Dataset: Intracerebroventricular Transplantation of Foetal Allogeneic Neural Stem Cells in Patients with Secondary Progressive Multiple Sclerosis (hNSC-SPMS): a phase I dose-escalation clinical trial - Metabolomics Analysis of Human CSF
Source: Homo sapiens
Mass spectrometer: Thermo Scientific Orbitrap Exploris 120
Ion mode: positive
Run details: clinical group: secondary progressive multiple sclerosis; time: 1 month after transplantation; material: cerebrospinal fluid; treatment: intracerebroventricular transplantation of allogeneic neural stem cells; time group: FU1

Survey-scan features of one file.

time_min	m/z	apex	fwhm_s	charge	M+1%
2.09	523.6659	1.9e5	2	3	66
2.09	323.2429	1.6e5	1	-	-
2.09	568.8604	1.6e5	2	-	-
2.09	531.3442	1.6e5	2	2	66
2.09	662.4690	1.5e5	2	-	-
2.09	654.4531	1.4e5	1	-	-
2.09	614.7388	1.4e5	1	3	88
2.09	429.7733	1.3e5	2	-	-
2.09	616.3892	1.2e5	2	3	98
2.09	522.0139	1.2e5	1	3	74
2.09	539.9930	1.2e5	2	-	-
2.09	602.4118	1.2e5	2	-	-
2.09	536.1657	8.3e4	8	-	-
2.10	517.8442	5.8e5	2	2	58
2.10	520.3220	5.0e5	1	2	57
2.10	634.9178	3.9e5	2	2	60
2.10	403.2476	2.8e5	2	2	38
2.10	481.8155	2.6e5	3	-	-
2.10	637.3952	2.6e5	2	2	78
2.10	667.4245	1.9e5	2	1	49
2.10	515.3664	1.7e5	2	2	62
2.10	432.2512	1.7e5	2	-	-
2.10	99.0139	1.4e5	2	-	-
2.10	533.3513	1.4e5	2	-	-
2.10	527.3113	1.4e5	2	-	-
2.10	601.7150	1.4e5	2	3	109
2.10	90.0085	1.2e5	2	-	-
2.10	468.2800	1.0e5	1	-	-
2.10	506.8531	1.0e5	2	2	73
2.10	400.7711	9.1e4	1	-	-
2.10	484.7949	9.0e4	1	-	-
2.10	626.9044	8.9e4	1	-	-
2.10	707.1695	8.3e4	15	-	-
2.10	490.2936	8.2e4	1	-	-
2.10	261.1098	5.5e5	1	-	-
2.10	301.1986	4.2e5	2	-	-
2.10	136.0216	4.0e5	1	-	-
2.10	623.3981	3.3e5	2	1	32
2.10	618.4425	3.1e5	2	1	34
2.10	195.0652	2.6e5	1	-	-
2.10	544.1005	2.3e5	6	-	-
2.10	563.3404	2.2e5	2	-	-
2.10	462.2796	2.1e5	3	2	50
2.10	401.2511	1.9e5	1	-	-
2.10	508.9903	1.8e5	2	3	72
2.10	397.3327	1.6e5	8	-	-
2.10	510.6422	1.6e5	1	3	67
2.10	465.8027	1.3e5	2	-	-
2.10	632.4397	1.3e5	2	2	79
2.10	545.0968	1.3e5	6	-	-
2.10	600.3976	1.3e5	1	-	-
2.10	431.2615	1.2e5	1	-	-
2.10	279.2166	1.1e5	1	-	-
2.10	525.3177	1.0e5	1	-	-
2.11	495.8311	5.4e5	2	2	47
2.11	498.3089	4.9e5	2	2	45
2.11	612.9046	4.6e5	1	2	55
2.11	413.2664	4.1e5	6	-	-
2.11	459.8024	3.5e5	2	2	46
2.11	440.2668	3.1e5	1	2	32
2.11	510.8364	2.5e5	2	-	-
2.11	524.8340	1.9e5	2	2	53
2.11	493.3533	1.9e5	1	2	47
2.11	457.3247	1.8e5	2	2	45
2.11	387.2353	1.7e5	2	-	-
2.11	396.2406	1.7e5	4	-	-
2.11	587.0396	1.5e5	1	3	115
2.11	410.2380	1.4e5	1	-	-
2.11	487.3178	1.4e5	2	2	76
2.11	507.3386	1.3e5	2	3	92
2.11	585.3879	1.2e5	2	3	91
2.11	558.3850	1.1e5	1	-	-
2.11	446.2668	1.0e5	1	-	-
2.11	476.3267	9.6e4	1	-	-
2.11	739.4823	9.4e4	1	-	-
2.11	641.9079	8.8e4	2	2	76
2.11	599.3909	8.7e4	3	-	-
2.11	484.8401	8.6e4	1	-	-
2.11	604.3917	8.6e4	1	-	-
2.11	505.8002	8.1e4	1	-	-
2.11	250.1778	5.9e5	1	1	15
2.11	574.4165	4.9e5	1	1	33
2.11	437.7891	4.7e5	1	2	46
2.11	415.7760	4.2e5	1	-	-
2.11	473.8180	3.3e5	1	2	53
2.11	590.8916	3.3e5	1	2	62
2.11	257.1722	3.2e5	2	-	-
2.11	615.3823	3.2e5	2	2	55
2.11	476.2957	2.8e5	1	2	55
2.11	435.3114	2.6e5	1	2	37
2.11	554.8627	2.6e5	3	-	-
2.11	418.2538	2.5e5	2	2	50
2.11	610.4268	1.8e5	1	-	-
2.11	572.3637	1.7e5	1	-	-
2.11	552.3852	1.6e5	2	2	58
2.11	574.3983	1.4e5	2	-	-
2.11	494.6494	1.3e5	1	-	-
2.11	729.9784	1.2e5	1	2	96
2.11	514.3584	1.2e5	3	-	-
2.11	500.3435	1.1e5	2	-	-
2.11	619.8943	9.5e4	2	-	-
2.11	560.8623	9.2e4	1	-	-
2.11	404.7849	8.6e4	2	-	-
2.11	597.8819	8.0e4	2	-	-
2.11	530.3902	6.7e5	2	1	26
2.11	228.1958	5.6e5	1	-	-
2.11	707.9649	1.7e5	2	2	82
2.11	591.3723	1.1e5	1	-	-
2.11	671.9360	1.1e5	4	2	79
2.11	695.4555	9.4e4	1	-	-
2.12	579.3719	5.5e5	2	1	28
2.12	391.2844	5.1e5	6	1	25
2.12	519.3142	2.0e5	2	-	-
2.12	732.4562	1.4e5	1	2	70
2.12	754.4676	8.6e4	2	-	-
2.12	616.1769	8.3e4	2	-	-
2.12	753.4613	8.2e4	1	-	-
2.12	445.1201	9.9e5	1	1	26
2.12	135.0030	9.7e5	1	-	-
2.12	304.8943	6.5e5	1	-	-
2.12	270.9777	5.6e5	1	-	-
2.12	463.1308	5.3e5	1	1	30
2.12	498.9014	5.2e5	2	-	-
2.12	571.3560	5.0e5	1	2	62
2.12	218.9198	3.9e5	1	-	-
2.12	535.3273	3.8e5	1	2	72
2.12	593.3692	3.6e5	2	2	59
2.12	352.8976	3.2e5	2	-	-
2.12	80.9479	3.1e5	1	-	-
2.12	566.8889	3.0e5	1	-	-
2.12	652.4005	3.0e5	1	-	-
2.12	710.4424	2.8e5	1	2	51
2.12	372.8818	2.8e5	1	-	-
2.12	557.3403	2.6e5	2	2	58
2.12	420.8850	2.5e5	4	-	-
2.12	769.4930	2.5e5	1	-	-
2.12	608.8766	2.4e5	4	-	-
2.12	180.9898	2.2e5	1	-	-
2.12	475.2879	2.2e5	1	-	-
2.12	810.5993	1.9e5	1	1	52
2.12	833.6515	1.9e5	1	-	-
2.12	440.8693	1.8e5	2	-	-
2.12	454.2825	1.8e5	2	-	-
2.12	297.0825	1.5e5	2	-	-
2.12	674.4139	1.4e5	1	-	-
2.12	634.8768	1.3e5	2	-	-
2.12	284.9101	1.2e5	1	-	-
2.12	703.4350	1.2e5	1	-	-
2.12	702.8640	1.1e5	4	-	-
2.12	422.8819	9.0e4	2	-	-
2.12	556.8597	8.4e4	3	-	-
2.13	263.0562	7.7e5	1	-	-
2.13	207.0320	6.7e5	1	-	-
2.13	225.0429	4.9e5	1	-	-
2.13	513.3141	4.4e5	1	2	50
2.13	725.4662	3.9e5	2	1	43
2.13	811.6695	3.6e5	12	1	51
2.13	666.4162	3.6e5	1	-	-
2.13	299.1829	3.5e5	9	-	-
2.13	630.3875	3.4e5	1	2	74
2.13	688.4296	3.2e5	1	2	76
2.13	813.6854	3.1e5	12	1	57
2.13	788.6171	3.1e5	12	1	53
2.13	549.3429	3.0e5	2	-	-
2.13	760.5857	2.2e5	13	1	73
2.13	785.6537	2.1e5	13	1	49
2.13	782.5682	2.0e5	2	-	-
2.13	547.3460	1.9e5	2	-	-
2.13	835.6669	1.7e5	2	-	-
2.13	488.8725	1.7e5	3	-	-
2.13	813.5190	1.4e5	1	-	-
2.13	709.4348	1.3e5	1	-	-
2.13	666.9182	1.3e5	1	-	-
2.13	472.9021	1.2e5	6	-	-
2.13	665.4084	1.2e5	2	-	-
2.13	325.1985	1.2e5	1	-	-
2.13	541.3274	9.8e4	1	-	-
2.13	746.6065	9.6e4	11	-	-
2.13	578.3458	8.6e4	2	-	-
2.13	695.4198	8.1e4	1	-	-
2.13	113.0711	8.6e5	2	-	-
2.13	81.0448	6.3e5	2	-	-
2.13	85.0761	5.5e5	2	-	-
2.13	83.0605	5.5e5	1	-	-
2.13	124.0870	5.5e5	2	-	-
2.13	140.0819	3.4e5	2	-	-
2.13	649.9226	1.8e5	2	-	-
2.13	685.9517	1.3e5	2	2	97
2.13	764.5373	1.3e5	2	-	-
2.13	542.3902	1.1e5	1	-	-
2.13	469.3371	9.8e4	2	-	-
2.13	533.3302	9.0e4	2	-	-
2.14	313.2374	6.0e5	1	-	-
2.14	375.2118	4.9e5	1	-	-
2.14	720.5109	3.0e5	2	-	-
2.14	151.1118	2.9e5	1	-	-
2.14	627.9097	2.4e5	2	2	64
2.14	568.8785	2.0e5	1	2	67
2.14	625.4322	1.9e5	1	2	64
2.14	461.2722	1.9e5	2	-	-
2.14	443.1992	1.7e5	1	-	-
2.14	425.3110	1.7e5	1	-	-
2.14	530.3719	1.3e5	1	-	-
2.14	451.8047	1.1e5	1	-	-
2.14	647.4440	9.1e4	2	-	-
2.14	301.0753	6.7e5	1	-	-
2.14	510.8364	4.6e5	2	2	45
2.14	486.3460	4.2e5	2	2	49
2.14	676.4846	3.9e5	2	1	34
2.14	508.3586	3.0e5	2	2	57
2.14	546.8653	2.9e5	1	2	47
2.14	393.7629	2.8e5	1	-	-
2.14	603.4190	2.6e5	2	2	58
2.14	644.4037	2.3e5	2	2	53
2.14	663.9391	2.3e5	1	2	75
2.14	241.0743	2.2e5	1	-	-
2.14	209.1536	1.9e5	1	-	-
2.14	374.2276	1.7e5	1	-	-
2.14	553.8561	1.6e5	2	2	60
2.14	429.7916	1.6e5	1	-	-
2.14	432.2695	1.6e5	1	-	-
2.14	538.1447	1.4e5	2	-	-
2.14	549.8447	1.4e5	2	-	-
2.14	566.0400	1.3e5	2	-	-
2.14	502.6666	1.3e5	2	-	-
2.14	436.7816	1.2e5	1	-	-
2.14	526.6857	1.2e5	1	-	-
2.14	639.4478	1.2e5	1	-	-
2.14	494.8232	1.2e5	1	-	-
2.14	384.3248	1.1e5	3	-	-
2.14	504.3188	1.1e5	1	3	86
2.14	503.3209	1.1e5	2	-	-
2.14	480.3098	1.1e5	2	-	-
2.14	575.8688	1.1e5	1	-	-
2.14	477.8323	1.1e5	2	-	-
2.14	544.8889	9.5e4	1	-	-
2.14	572.8924	8.7e4	1	-	-
2.15	488.8233	7.1e5	2	2	53
2.15	469.2878	6.5e5	2	2	42
2.15	681.4400	4.4e5	2	1	33
2.15	605.8970	4.1e5	2	2	59
2.15	110.5218	3.8e5	2	-	-
2.15	491.3018	3.7e5	2	2	47
2.15	608.3745	3.2e5	2	-	-
2.15	641.9257	2.6e5	2	2	86
2.15	527.3299	2.6e5	2	2	50
2.15	304.2999	2.4e5	2	-	-
2.15	417.2459	2.2e5	2	-	-
2.15	455.8191	2.0e5	2	2	58
2.15	591.7112	1.5e5	2	-	-
2.15	722.9701	1.3e5	2	-	-
2.15	484.3481	1.2e5	1	-	-
2.15	522.3743	1.1e5	1	2	63
2.15	517.3410	1.1e5	1	-	-
2.15	655.0855	1.1e5	2	3	101
2.15	651.3936	1.0e5	3	-	-
2.15	568.0264	9.6e4	1	-	-
2.15	111.5221	9.2e4	5	-	-
2.15	556.3321	8.8e4	2	-	-
2.15	621.3824	8.7e4	2	-	-
2.15	299.1040	8.8e5	1	-	-
2.15	464.3324	5.7e5	2	2	50
2.15	583.8837	5.6e5	2	2	59
2.15	581.4059	4.0e5	2	2	52
2.15	524.8521	3.4e5	2	2	51
2.15	586.3610	3.3e5	2	2	66
2.15	693.1175	3.1e5	4	-	-
2.15	619.9125	2.8e5	2	-	-
2.15	622.3899	2.4e5	2	2	55
2.15	700.9572	2.2e5	2	2	69
2.15	381.2847	2.1e5	2	-	-
2.15	458.2969	1.8e5	2	2	68
2.15	513.6621	1.7e5	1	3	81
2.15	551.6992	1.5e5	1	3	58
2.15	472.8100	1.4e5	1	-	-
2.15	575.3840	1.4e5	2	-	-
2.15	695.1150	1.4e5	4	-	-
2.15	645.1872	1.4e5	3	1	62
2.15	698.4794	1.3e5	2	2	74
2.15	489.3041	1.3e5	2	3	113
2.15	516.3386	1.2e5	3	-	-
2.15	512.0105	1.2e5	2	-	-
2.15	626.9032	1.2e5	3	-	-
2.15	653.4332	1.1e5	2	3	74
2.15	590.0600	1.1e5	1	-	-
2.15	736.9861	1.1e5	2	2	58
2.15	97.5145	1.0e5	3	-	-
2.15	476.6195	1.0e5	1	-	-
2.15	629.4135	9.1e4	2	-	-
2.15	393.3302	9.0e4	3	-	-
2.16	489.0713	9.6e5	2	1	31
2.16	637.4137	6.4e5	2	1	31
2.16	632.4582	6.2e5	2	1	33
2.16	409.2562	5.8e5	2	1	20
2.16	688.1620	3.2e5	3	1	56
2.16	436.2837	2.2e5	2	-	-
2.16	433.8063	2.2e5	2	2	57
2.16	487.9913	1.4e5	2	-	-
2.16	553.0166	1.3e5	2	-	-
2.16	577.0362	1.3e5	1	3	101
2.16	498.9869	1.3e5	2	3	83
2.16	397.3326	1.3e5	5	-	-
2.16	500.3611	1.1e5	1	-	-
2.16	534.3197	1.0e5	1	-	-
2.16	459.2937	9.9e4	2	-	-
2.16	393.2977	8.7e4	3	-	-
2.16	561.8706	9.6e5	2	2	55
2.16	447.2750	6.6e5	2	2	53
2.16	442.3194	6.5e5	2	2	52
2.16	559.3927	5.1e5	2	2	58
2.16	564.3481	5.0e5	2	2	55
2.16	924.2706	3.0e5	2	-	-
2.16	502.8388	2.4e5	2	2	53
2.16	536.6894	1.9e5	2	3	97
2.16	676.4659	1.9e5	2	2	91
2.16	474.9676	1.9e5	2	3	81
2.16	485.1129	1.8e5	2	-	-
2.16	373.2197	1.8e5	2	-	-
2.16	445.2774	1.7e5	1	-	-
2.16	640.4095	1.5e5	1	3	81
2.16	562.3601	1.5e5	2	3	107
2.16	560.7090	1.4e5	2	3	81
2.16	211.1310	1.3e5	2	-	-
2.16	109.5218	1.3e5	8	-	-
2.16	638.7577	1.3e5	1	3	69
2.16	550.8797	1.2e5	1	2	65
2.16	118.5278	1.2e5	5	-	-
2.16	512.3063	1.2e5	2	-	-
2.16	927.2692	1.2e5	3	-	-
2.16	450.7970	1.0e5	1	-	-
2.16	505.8182	9.8e4	1	-	-
2.16	567.8707	8.8e4	1	-	-
2.16	425.2616	8.9e5	2	2	45
2.16	225.1485	7.1e5	1	-	-
2.16	537.3797	6.9e5	2	2	66
2.16	420.3061	5.6e5	2	2	44
2.16	656.9309	5.3e5	2	2	63
2.16	354.2850	4.1e5	2	-	-
2.16	929.2260	3.6e5	6	1	94
2.16	678.9441	3.5e5	2	2	66
2.16	654.4532	3.5e5	2	2	65
2.16	597.8993	3.0e5	2	2	51
2.16	523.6658	2.6e5	2	3	63
2.16	414.2704	2.6e5	2	-	-
2.16	522.0141	2.4e5	2	3	79
2.16	600.3773	2.4e5	1	-	-
2.16	509.8298	2.1e5	2	2	39
2.16	528.8666	2.1e5	2	2	53
2.16	411.7930	2.1e5	2	2	52
2.16	681.4213	1.8e5	2	2	69
2.16	547.6850	1.8e5	2	3	84
2.16	531.3446	1.8e5	3	2	92
2.16	337.2585	1.8e5	2	-	-
2.16	694.1177	1.7e5	4	-	-
2.16	620.4139	1.6e5	2	-	-
2.16	600.0632	1.6e5	1	3	86
2.16	625.7341	1.4e5	1	3	80
2.16	440.3218	1.4e5	1	-	-
2.16	714.9729	1.4e5	1	-	-
2.16	624.0828	1.4e5	2	-	-
2.16	602.4132	1.3e5	4	-	-
2.16	165.1386	1.2e5	1	-	-
2.16	601.7147	1.2e5	3	3	91
2.16	649.4164	1.2e5	2	-	-
2.16	607.3665	1.1e5	3	-	-
2.16	483.3036	1.0e5	2	-	-
2.16	717.4506	1.0e5	1	-	-
2.16	627.4050	1.0e5	2	-	-
2.16	428.7840	9.9e4	2	-	-
2.16	460.2917	9.3e4	2	-	-
2.16	545.8574	9.2e4	1	-	-
2.17	593.3874	9.4e5	2	1	31
2.17	111.1170	6.4e5	1	-	-
2.17	542.3351	5.7e5	2	2	68
2.17	659.4087	3.1e5	2	2	79
2.17	431.0681	2.6e5	2	-	-
2.17	632.9418	2.3e5	2	-	-
2.17	223.1151	2.0e5	1	-	-
2.17	480.8258	1.7e5	2	-	-
2.17	407.3461	1.6e5	4	-	-
2.17	932.2244	1.6e5	4	1	53
2.17	822.5797	1.4e5	2	-	-
2.17	389.7797	1.4e5	2	-	-
2.17	585.7221	1.4e5	3	-	-
2.17	692.9597	1.3e5	2	-	-
2.17	576.3875	1.3e5	2	-	-
2.17	774.0042	1.0e5	1	-	-
2.17	398.8422	9.8e4	1	-	-
2.17	110.5218	3.4e5	2	-	-
2.17	783.5083	3.3e5	2	1	37
2.17	401.2511	2.8e5	1	-	-
2.17	778.5528	2.4e5	3	1	44
2.17	638.3984	1.8e5	1	-	-
2.17	406.3379	1.7e5	6	-	-
2.17	827.5346	1.6e5	1	-	-
2.17	754.4685	1.4e5	2	-	-
2.17	540.8896	1.1e5	9	-	-
2.18	315.2142	5.0e5	1	-	-
2.18	509.3313	1.7e5	1	3	51
2.18	527.3794	9.8e4	2	-	-
